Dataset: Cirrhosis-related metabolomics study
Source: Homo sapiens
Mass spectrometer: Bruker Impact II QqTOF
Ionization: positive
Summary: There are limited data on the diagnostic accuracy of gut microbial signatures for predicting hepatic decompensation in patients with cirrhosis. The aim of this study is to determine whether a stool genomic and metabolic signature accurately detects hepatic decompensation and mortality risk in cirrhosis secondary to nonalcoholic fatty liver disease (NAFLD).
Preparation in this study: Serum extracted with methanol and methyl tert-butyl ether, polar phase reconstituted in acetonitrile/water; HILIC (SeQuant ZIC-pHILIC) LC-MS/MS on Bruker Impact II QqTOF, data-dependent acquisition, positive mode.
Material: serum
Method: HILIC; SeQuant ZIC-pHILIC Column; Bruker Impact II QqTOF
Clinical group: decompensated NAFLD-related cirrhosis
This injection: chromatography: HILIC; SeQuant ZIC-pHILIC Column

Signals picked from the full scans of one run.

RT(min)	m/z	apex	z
16.15	84.084	6.8e3	1
16.18	130.090	6.5e4	1
16.20	293.224	6.0e3	-
16.20	169.100	4.4e3	-
16.56	70.068	3.5e3	-
16.58	116.075	3.9e4	1
16.61	265.193	4.3e3	-
16.62	133.102	6.6e4	-
16.64	115.091	1.1e4	-
16.66	189.140	7.4e3	-
16.67	134.105	4.8e3	1
16.67	155.084	2.5e3	-
16.98	83.025	2.6e3	-
17.05	175.124	3.9e4	1
17.09	486.984	6.6e3	-
17.14	197.106	8.3e3	-
17.14	568.988	3.9e3	1
17.14	650.992	3.7e3	-
17.14	814.998	3.4e3	-
17.14	732.996	3.4e3	-
17.20	219.088	9.2e3	1
17.20	706.010	3.3e3	-
17.20	383.096	3.1e3	-
17.25	90.980	6.3e3	-
17.25	788.014	4.3e3	-
17.35	501.000	3.1e4	1
17.35	105.999	1.9e4	-
17.35	911.019	6.6e3	-
17.35	336.992	4.5e3	-
17.40	254.989	3.7e4	-
17.40	665.007	1.7e4	-
17.40	829.014	1.3e4	-
17.40	1000.533	3.3e3	1
17.40	672.517	3.0e3	2
17.40	870.016	2.8e3	1
17.44	877.527	5.0e3	-
17.44	590.012	2.6e3	2
17.50	843.031	6.4e4	1
17.50	638.022	1.9e4	1
17.50	754.020	1.2e4	-
17.50	843.533	1.0e4	2
17.50	884.535	8.1e3	1
17.50	672.016	8.0e3	1
17.50	918.027	7.6e3	2
17.50	631.014	6.2e3	2
17.50	993.024	6.0e3	-
17.50	597.522	2.9e3	-
17.50	925.370	2.5e3	-
17.55	269.005	1.1e6	1
17.55	187.000	7.2e5	1
17.55	515.015	3.8e5	1
17.55	679.023	1.3e5	1
17.55	351.008	1.2e5	1
17.55	761.027	9.7e4	1
17.55	720.026	2.7e4	1
17.55	583.003	2.0e4	1
17.55	418.996	2.0e4	-
17.55	81.034	1.4e4	-
17.55	747.011	1.4e4	1
17.55	713.017	1.2e4	1
17.55	802.530	1.2e4	1
17.55	761.529	1.2e4	1
17.55	172.984	1.2e4	-
17.55	720.527	1.2e4	1
17.55	836.023	1.1e4	1
17.55	966.037	1.0e4	1
17.55	925.537	7.0e3	2
17.55	959.029	6.5e3	1
17.55	638.523	6.5e3	2
17.55	1000.031	5.4e3	1
17.55	713.520	4.7e3	-
17.59	433.012	3.5e5	1
17.59	597.019	1.9e5	1
17.59	925.035	3.0e4	1
17.59	802.029	2.5e4	1
17.59	884.034	1.7e4	1
17.59	795.021	1.2e4	2
17.59	877.025	9.9e3	1
17.59	679.526	9.2e3	1
17.59	187.016	9.0e3	-
17.59	966.540	5.8e3	1
17.59	836.525	5.3e3	1
17.59	959.530	3.7e3	-
17.59	666.011	3.3e3	1
17.59	952.371	2.5e3	-
17.64	754.522	5.3e3	1
17.64	830.018	3.1e3	1
17.70	104.996	9.0e5	-
17.70	107.000	4.6e3	-
17.75	105.008	1.1e4	-
17.75	123.007	5.7e3	-
17.94	721.008	2.6e3	-
17.99	859.002	4.6e3	1
18.04	284.978	5.0e4	1
18.04	202.975	3.6e4	1
18.04	530.990	2.8e4	1
18.04	448.986	2.3e4	1
18.04	612.994	1.6e4	1
18.04	694.998	1.1e4	1
18.04	776.999	7.5e3	1
18.04	762.984	4.7e3	-
18.04	844.989	3.7e3	-
18.09	120.970	4.2e4	1
18.09	366.982	1.2e4	1
18.09	598.978	5.8e3	1
18.09	680.980	5.4e3	1
18.14	546.963	1.1e4	1
18.14	464.960	1.0e4	1
18.14	516.974	8.8e3	1
18.14	434.971	6.7e3	1
18.14	628.968	6.5e3	1
18.14	270.963	6.4e3	-
18.14	710.970	5.1e3	-
18.14	792.974	2.9e3	1
18.19	532.948	5.2e3	1
18.19	382.956	4.8e3	1
18.19	614.952	3.6e3	-
18.19	696.955	3.1e3	-
18.24	300.952	1.3e4	1
18.24	562.938	4.1e3	1
18.28	450.944	4.1e3	1
18.28	480.934	3.2e3	-
18.33	136.945	5.0e4	1
18.33	218.949	1.2e4	-
18.33	286.937	3.8e3	-
18.33	316.926	3.7e3	-
18.33	548.921	3.6e3	-
18.33	466.918	2.7e3	-
18.41	122.929	6.2e3	-
18.47	234.923	2.5e3	-
22.36	118.091	3.9e3	-
24.33	83.025	7.2e3	-
27.74	228.202	6.9e3	1
29.31	73.068	3.1e3	-
